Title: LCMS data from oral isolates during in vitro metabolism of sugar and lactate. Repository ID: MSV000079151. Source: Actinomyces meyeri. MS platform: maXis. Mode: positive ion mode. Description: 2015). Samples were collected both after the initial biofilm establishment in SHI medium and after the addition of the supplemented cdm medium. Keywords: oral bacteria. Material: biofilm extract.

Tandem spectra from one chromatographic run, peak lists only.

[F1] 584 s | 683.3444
579.843 (6), 571.820 (7), 433.187 (6), 427.123 (8), 367.145 (7), 366.139 (24), 365.800 (8), 365.134 (99), 343.207 (14), 342.211 (25), 341.209 (100), 311.860 (6), 291.221 (7), 280.028 (8), 244.100 (6), 195.037 (6), 142.023 (6), 135.004 (7)

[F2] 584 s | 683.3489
630.815 (7), 620.967 (8), 583.174 (9), 535.007 (8), 534.887 (9), 460.880 (7), 422.811 (7), 420.976 (9), 366.143 (27), 365.197 (8), 365.134 (100), 343.209 (22), 342.214 (29), 341.209 (96), 270.983 (8), 264.105 (7), 243.106 (7), 134.999 (7)

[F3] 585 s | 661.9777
659.979 (34), 619.193 (11), 589.362 (12), 567.398 (13), 557.538 (15), 492.942 (11), 445.892 (12), 427.349 (12), 401.185 (11), 381.112 (15), 365.134 (21), 357.389 (12), 348.907 (12), 342.208 (82), 341.208 (100), 319.954 (14), 312.131 (11), 290.681 (13)

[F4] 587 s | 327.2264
327.230 (100), 325.217 (13), 325.160 (5), 317.133 (5), 310.319 (5), 303.180 (5), 286.307 (5), 286.166 (6), 263.262 (6), 260.974 (5), 238.984 (5), 232.922 (6), 215.986 (7), 209.101 (5), 201.146 (5), 192.897 (5), 137.002 (5), 120.990 (7)

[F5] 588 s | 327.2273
327.230 (100), 325.211 (17), 325.153 (6), 310.358 (5), 309.202 (5), 308.213 (6), 303.961 (7), 286.311 (5), 285.279 (6), 269.096 (8), 268.271 (5), 257.002 (5), 226.033 (6), 193.952 (7), 175.051 (6), 171.017 (6), 122.012 (7), 101.951 (7)

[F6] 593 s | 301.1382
301.142 (100), 284.243 (10), 258.277 (24), 255.212 (14), 254.977 (10), 240.238 (11), 234.928 (14), 216.923 (10), 201.121 (10), 198.911 (10), 193.157 (10), 189.096 (10), 171.087 (10), 164.950 (10), 157.064 (9), 151.108 (10), 146.997 (11), 142.078 (9)

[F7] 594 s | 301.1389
301.140 (100), 299.250 (12), 272.946 (11), 268.924 (12), 257.130 (12), 253.163 (12), 251.178 (13), 223.920 (12), 213.013 (12), 207.137 (12), 206.053 (11), 203.149 (16), 189.156 (11), 159.078 (13), 149.101 (14), 145.104 (16), 133.099 (14), 125.103 (11)

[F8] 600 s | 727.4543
727.458 (100), 725.391 (9), 681.007 (14), 644.016 (9), 643.046 (7), 636.732 (11), 543.093 (8), 474.935 (14), 472.882 (12), 449.889 (8), 436.977 (8), 420.196 (10), 314.227 (12), 267.102 (9), 258.143 (7), 207.151 (9), 185.075 (8), 164.003 (9)

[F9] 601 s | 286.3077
286.308 (100), 271.249 (7), 269.230 (10), 244.912 (8), 236.101 (8), 234.928 (9), 212.119 (9), 201.160 (8), 199.080 (8), 180.092 (7), 177.169 (8), 175.146 (9), 172.112 (9), 159.113 (9), 147.120 (7), 109.095 (9), 105.069 (7), 101.951 (11)

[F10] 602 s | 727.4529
727.460 (100), 681.064 (9), 664.971 (7), 638.995 (8), 621.979 (7), 621.081 (9), 617.891 (9), 612.402 (8), 595.349 (9), 477.946 (7), 453.005 (8), 419.178 (8), 399.270 (8), 339.848 (8), 328.232 (9), 250.188 (8), 175.106 (7), 165.024 (8)

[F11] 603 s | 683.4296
683.433 (100), 617.897 (7), 597.303 (7), 581.369 (8), 547.886 (8), 545.704 (7), 534.428 (9), 494.424 (8), 384.899 (7), 381.132 (8), 380.344 (9), 379.145 (8), 377.164 (8), 328.227 (13), 327.230 (14), 312.909 (7), 236.927 (7), 227.112 (10)

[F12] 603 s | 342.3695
342.370 (100), 340.795 (16), 333.945 (11), 333.737 (14), 333.221 (16), 327.344 (13), 324.361 (11), 323.216 (13), 321.926 (15), 317.914 (11), 298.954 (14), 249.220 (11), 212.244 (12), 174.184 (15), 168.127 (13), 163.077 (16), 159.066 (14), 115.004 (14)
